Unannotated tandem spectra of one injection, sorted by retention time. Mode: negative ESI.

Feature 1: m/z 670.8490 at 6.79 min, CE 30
MZ           Abund
=========================
100.9325     100
158.9746     99
115.9198     95
120.0658     44
176.0670     42
50.0633      39
336.9411     36
73.9945      34
67.9442      33
309.0289     32
50.0116      31
286.9146     30

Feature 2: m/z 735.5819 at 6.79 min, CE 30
MZ           Abund
=========================
535.6205     100
600.5776     89
530.4034     88
308.8489     86
131.8364     84
344.2834     82
62.9565      81
281.7263     77
57.9521      77
62.9295      73

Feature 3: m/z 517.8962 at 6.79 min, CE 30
MZ           Abund
=========================
210.2352     100
61.9874      26
473.3249     8
66.0032      8
275.7506     7
185.0488     7
131.0835     7
414.7328     7
101.9693     7
53.0140      6

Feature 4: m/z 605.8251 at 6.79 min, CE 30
MZ           Abund
=========================
210.2454     100
61.9873      26
574.2855     7
363.6737     7
441.1484     6
54.9444      6
109.8972     6
140.8571     6
531.7466     6
55.9322      6
272.0383     6

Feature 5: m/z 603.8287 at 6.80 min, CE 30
MZ           Abund
=========================
61.9873      100
591.3746     25
356.0049     24
600.8944     24
203.8832     22
461.4570     21
557.4380     21
145.1509     21
311.3222     21
77.8957      20
77.9595      19
77.1085      17

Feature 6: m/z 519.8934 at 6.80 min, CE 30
MZ           Abund
=========================
211.0753     100
61.9872      62
211.0638     14
495.8321     9
324.0905     9
142.1393     8

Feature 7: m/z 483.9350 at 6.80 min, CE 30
MZ           Abund
=========================
61.9874      100
88.0841      41
64.0836      39
470.0512     38
400.2180     37
261.2424     37
311.0124     37
83.0849      36
300.9605     35
141.9520     34
132.8692     34

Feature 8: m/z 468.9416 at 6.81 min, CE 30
MZ           Abund
=========================
305.2704     100
387.0389     99
304.8905     97
348.0240     83
302.2848     82
136.8800     82
306.2105     81
139.9932     77
89.8827      75
126.0824     74
326.7592     73
126.0772     70

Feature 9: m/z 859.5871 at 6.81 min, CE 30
MZ           Abund
=========================
115.9198     100
100.9326     90
211.1887     86
158.9746     75
162.0267     10
193.9276     9
446.3279     9
580.3019     9
403.3987     9
149.0653     9
240.2457     9
98.0946      8
297.3471     8

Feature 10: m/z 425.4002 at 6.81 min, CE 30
MZ           Abund
=========================
59.0128      100
425.4005     83
212.8846     72
316.2003     15
395.3870     15
190.8388     13
363.9114     13
406.6681     13
185.9328     12
105.0439     12
105.0619     12
79.0404      11

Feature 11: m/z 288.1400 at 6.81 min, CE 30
MZ           Abund
=========================
210.9121     100
245.0848     62
202.0299     19
230.0971     10
167.8343     10
159.9829     9
55.8919      9
69.9189      9
60.0467      9

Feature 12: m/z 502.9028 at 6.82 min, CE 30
MZ           Abund
=========================
229.9943     100
72.9669      84
167.0730     84
141.8652     82
316.1642     80
198.0572     79
104.8725     78
236.0162     76
57.9107      71

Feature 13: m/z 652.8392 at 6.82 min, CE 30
MZ           Abund
=========================
115.9196     100
100.9326     69
158.9746     67
109.1201     18
127.9598     17
632.6885     16
229.8612     15
305.6820     15
254.7930     15
151.8589     14
75.0833      12

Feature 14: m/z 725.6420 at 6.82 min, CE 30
MZ           Abund
=========================
210.8258     100
210.8384     29
679.1479     12
616.6697     11
68.0166      11
406.3120     11
643.0641     10
101.9510     10
179.9496     10
167.1244     10
498.6064     9
83.1037      9
144.8931     9

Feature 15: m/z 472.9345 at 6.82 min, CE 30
MZ           Abund
=========================
212.1017     100
212.0891     43
400.1642     22
358.9868     18
68.0410      16

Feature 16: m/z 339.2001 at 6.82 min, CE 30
MZ           Abund
=========================
339.1999     100
212.7849     14
212.7978     11
156.9130     4
209.1455     4

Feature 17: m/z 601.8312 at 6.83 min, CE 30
MZ           Abund
=========================
61.9873      100
503.5165     54
376.2906     49
378.4190     46
420.4737     46
57.9236      45
401.9931     43
92.0434      42
135.1469     42
175.1510     41

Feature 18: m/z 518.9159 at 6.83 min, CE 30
MZ           Abund
=========================
92.0014      100
278.2685     92
417.9112     89
458.7800     89
85.0208      85
106.8706     82
244.8479     82
334.1566     81

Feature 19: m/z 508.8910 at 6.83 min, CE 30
MZ           Abund
=========================
210.1987     100
450.3239     7
375.0820     6
214.0476     6
150.1269     6
92.9653      6
82.9709      5
176.8495     5

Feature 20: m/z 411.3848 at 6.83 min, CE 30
MZ           Abund
=========================
411.3860     100
381.3730     48
131.9153     23
113.9419     22
206.2148     22
72.9007      22
62.9789      21
59.0130      18

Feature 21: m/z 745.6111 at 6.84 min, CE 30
MZ           Abund
=========================
587.3370     100
737.6072     96
683.7101     89
473.2197     87
576.8051     85
589.1052     84
396.2795     83
68.8856      77

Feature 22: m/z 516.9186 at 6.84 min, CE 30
MZ           Abund
=========================
284.2200     100
344.8976     99
162.0163     96
396.1852     95
141.0214     91
463.2144     87
55.0010      84
152.9385     76

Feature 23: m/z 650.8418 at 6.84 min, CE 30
MZ           Abund
=========================
115.9197     100
100.9325     76
158.9747     56
249.1071     16
508.7381     15
365.0695     15
66.9518      13
68.9809      13

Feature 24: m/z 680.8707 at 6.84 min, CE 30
MZ           Abund
=========================
115.9197     100
348.7083     38
463.0302     37
239.8200     37
241.8990     36
248.1285     35
72.0347      35
332.1323     34
85.1105      32

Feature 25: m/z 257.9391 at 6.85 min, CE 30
MZ           Abund
=========================
257.9390     100
128.0093     5
162.0426     3
238.1596     3
76.8889      3
175.7913     2
182.8951     2
150.9708     2
114.9840     2

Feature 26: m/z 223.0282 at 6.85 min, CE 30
MZ           Abund
=========================
223.0282     100
210.8675     54
210.8551     8
130.9482     5

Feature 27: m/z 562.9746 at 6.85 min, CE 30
MZ           Abund
=========================
302.6046     100
401.4463     28
354.4203     28
110.2602     26
74.7389      25
105.7774     25
101.2204     25
54.5440      24
451.1694     24
77.2410      23
91.2532      23
75.7824      22
71.4430      21
101.2167     21

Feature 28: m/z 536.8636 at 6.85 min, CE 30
MZ           Abund
=========================
210.9207     100
210.9337     74
67.0143      22
215.8059     17
405.1763     17
504.3454     16
502.0361     16
231.9103     15
135.0609     15
53.0096      15
230.7528     14
78.9176      14

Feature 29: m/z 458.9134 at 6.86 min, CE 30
MZ           Abund
=========================
213.0448     100
213.0573     40
160.9120     23
212.1871     22
72.0353      20
219.0018     18

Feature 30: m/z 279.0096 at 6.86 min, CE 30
MZ           Abund
=========================
128.0091     100
232.9245     10
84.0968      7
162.0420     7
239.8672     6
88.1157      6
245.0617     6
164.9332     6
169.1796     6
186.1511     5
70.9037      5

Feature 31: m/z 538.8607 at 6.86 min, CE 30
MZ           Abund
=========================
210.2681     100
210.2490     14
61.9872      14
225.9788     9
117.9386     8
92.0196      8
429.6656     8
506.5830     8
212.9775     8

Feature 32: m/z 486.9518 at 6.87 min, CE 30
MZ           Abund
=========================
61.9872      100
162.0298     78
89.9192      76
85.0308      71
265.2876     68
76.0179      67

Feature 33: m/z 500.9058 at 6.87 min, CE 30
MZ           Abund
=========================
335.6982     100
287.8656     93
207.7979     85
312.3509     82
86.0545      82
68.8898      81
296.3390     80
208.0136     76
66.0531      74

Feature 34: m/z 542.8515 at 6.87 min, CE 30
MZ           Abund
=========================
210.2590     100
210.2465     58
518.6017     12
153.1642     11
494.2639     11
441.5254     10
312.9680     9

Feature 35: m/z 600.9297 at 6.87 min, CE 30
MZ           Abund
=========================
448.6629     100
61.9804      98
100.9324     97
181.2068     87
95.0570      81
80.0189      78

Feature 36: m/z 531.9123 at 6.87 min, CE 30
MZ           Abund
=========================
61.9873      100
214.7991     62
214.8112     42
287.0645     27
136.0778     24
387.3406     24
243.2082     23
280.0658     23
219.1082     22
353.7079     22

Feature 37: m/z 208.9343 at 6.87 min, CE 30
MZ           Abund
=========================
112.9846     100
117.8981     93
200.1260     90
53.0281      83
125.0065     80
141.0950     80

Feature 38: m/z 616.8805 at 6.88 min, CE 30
MZ           Abund
=========================
211.1666     100
115.9197     54
100.9324     27
158.9744     25
112.9846     13
336.1047     12
188.1282     11
298.3300     10
536.1986     9
190.9803     9
431.9639     9
472.8930     9
598.9220     9
250.9998     8
129.9733     8
157.8075     8
92.1071      8

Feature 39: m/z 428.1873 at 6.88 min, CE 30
MZ           Abund
=========================
99.9246      100
383.1900     98
100.9325     87
115.9199     64
116.9276     50
323.0213     49
56.9740      47
65.9397      43
241.2394     43
61.9855      43
157.0209     43
324.8328     41

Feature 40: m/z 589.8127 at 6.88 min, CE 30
MZ           Abund
=========================
61.9872      100
322.3151     29
183.1212     28
299.9106     26
389.7797     25
302.3220     23

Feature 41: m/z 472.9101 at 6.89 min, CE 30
MZ           Abund
=========================
242.7252     100
426.0909     96
182.9810     92
344.0474     92
126.8722     88
459.8377     87
55.0852      84

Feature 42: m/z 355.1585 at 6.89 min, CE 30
MZ           Abund
=========================
210.7837     100
355.1586     85
116.9275     53
99.9248      19
115.9196     13
311.1681     13
304.8813     11
73.1031      9
159.0954     9
162.0312     8
298.1604     8
65.0095      8
151.8487     8
276.2033     8
148.9919     8

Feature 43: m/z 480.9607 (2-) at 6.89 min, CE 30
MZ           Abund
=========================
214.5323     100
214.5204     100
302.6014     91
186.4551     49
126.3173     46
598.7085     46
120.6743     44
641.3699     44
356.5677     44
437.4375     43
112.7304     43
143.0621     43
80.2473      43
177.0742     39
118.3934     38
93.5396      36
97.3686      36

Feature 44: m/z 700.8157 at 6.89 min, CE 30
MZ           Abund
=========================
115.9196     100
158.9746     81
100.9324     79
210.2612     33
634.3298     28
61.0066      27
221.2729     26
400.0970     25
179.1903     24
204.7740     23

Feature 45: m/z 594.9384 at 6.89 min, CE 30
MZ           Abund
=========================
100.9323     100
115.9196     83
335.3685     81
401.7138     77
162.0394     75
92.0268      74
168.1075     70
176.1823     68

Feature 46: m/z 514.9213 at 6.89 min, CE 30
MZ           Abund
=========================
415.7118     100
50.9953      98
339.3132     85
232.7507     75
76.9557      71

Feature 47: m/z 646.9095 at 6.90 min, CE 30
MZ           Abund
=========================
115.9197     100
80.0620      54
452.8897     54
270.2932     53
641.0854     53
327.1043     50
243.3049     50
248.1469     49
257.3118     48
68.9001      48
397.0859     48
450.6761     47
337.3053     46
243.7594     44
87.8763      43
124.8886     41

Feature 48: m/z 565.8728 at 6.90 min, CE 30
MZ           Abund
=========================
315.8920     100
61.9872      98
335.1257     91
212.1604     80
450.3225     75
152.0671     74
450.1480     73
203.7946     73
162.0345     70
70.0232      64

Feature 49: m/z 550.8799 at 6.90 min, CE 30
MZ           Abund
=========================
382.8586     100
331.6982     88
269.0847     81
87.8957      72
57.0552      71
71.0794      70

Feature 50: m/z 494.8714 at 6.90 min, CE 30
MZ           Abund
=========================
214.2006     100
59.0126      22
159.9927     19
478.5114     19
182.9480     18
63.0637      18
343.0385     17

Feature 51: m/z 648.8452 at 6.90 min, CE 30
MZ           Abund
=========================
115.9197     100
100.9326     67
158.9746     54
237.9050     32
255.2959     29
157.9474     28
540.9961     27
164.1537     27
442.2009     27
88.0663      25
270.7587     24
98.0936      24
240.0675     22

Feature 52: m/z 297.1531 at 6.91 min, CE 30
MZ           Abund
=========================
297.1529     100
232.9246     2
111.0268     2
150.1716     2
147.0361     2
83.9251      2
257.7971     2
50.9962      2

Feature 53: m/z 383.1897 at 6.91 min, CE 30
MZ           Abund
=========================
383.1901     100
116.9276     73
210.9704     70
99.9248      23
59.0127      17
115.9198     17
100.9325     10
106.9490     8
155.8121     7
152.0157     7
316.6654     7

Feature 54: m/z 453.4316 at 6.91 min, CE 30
MZ           Abund
=========================
59.0128      100
453.4334     82
61.9871      27
210.0317     19
401.4154     19
381.1019     17
211.0353     16
103.8643     16
88.9302      14

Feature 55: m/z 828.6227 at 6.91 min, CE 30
MZ           Abund
=========================
128.0091     100
236.9304     13
316.2508     10
566.8669     10
177.1728     10
124.0574     10
344.7534     9
167.9671     9

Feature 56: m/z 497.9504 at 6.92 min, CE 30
MZ           Abund
=========================
211.1051     100
61.9872      19
448.9827     10
379.4504     10
457.7968     10
117.9237     9
155.1036     9

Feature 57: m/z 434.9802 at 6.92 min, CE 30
MZ           Abund
=========================
360.4228     100
105.1146     85
116.8797     82
154.0811     82

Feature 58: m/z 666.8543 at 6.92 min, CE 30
MZ           Abund
=========================
115.9195     100
100.9328     73
158.9745     60
410.0884     15
567.7292     15
275.0273     14
390.0530     13
534.0580     13
384.2340     13
489.3749     13
59.9426      11

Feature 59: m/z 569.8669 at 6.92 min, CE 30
MZ           Abund
=========================
210.1878     100
61.9873      41
210.1756     26
530.3137     8
542.9908     7
108.1470     7
368.6791     7
449.4304     6

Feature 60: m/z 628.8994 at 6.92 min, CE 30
MZ           Abund
=========================
115.9195     100
158.9745     62
79.0945      44
141.1735     40
215.9311     38
68.8894      35
209.7745     35
225.0787     34
68.0795      33

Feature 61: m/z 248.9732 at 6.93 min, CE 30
MZ           Abund
=========================
248.9731     100
249.0036     1
248.9972     1
248.9429     1

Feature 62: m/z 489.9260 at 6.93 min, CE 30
MZ           Abund
=========================
61.9872      100
293.0918     55
369.1550     47
188.2327     47
71.0543      46
82.9496      45

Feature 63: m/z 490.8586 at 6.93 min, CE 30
MZ           Abund
=========================
174.8835     100
162.0566     92
436.7256     88
332.3462     87
79.1082      82

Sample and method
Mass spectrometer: Thermo Q Exactive HF-X Orbitrap
Sample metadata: method: reversed phase C30, polarity switching; run type: pooled QC; chromatography: Reversed phase; Thermo Accucore C30 (150 x 2.1 mm, 2.6 µm); material: Blood (plasma); sec fraction: QC Pool
Title: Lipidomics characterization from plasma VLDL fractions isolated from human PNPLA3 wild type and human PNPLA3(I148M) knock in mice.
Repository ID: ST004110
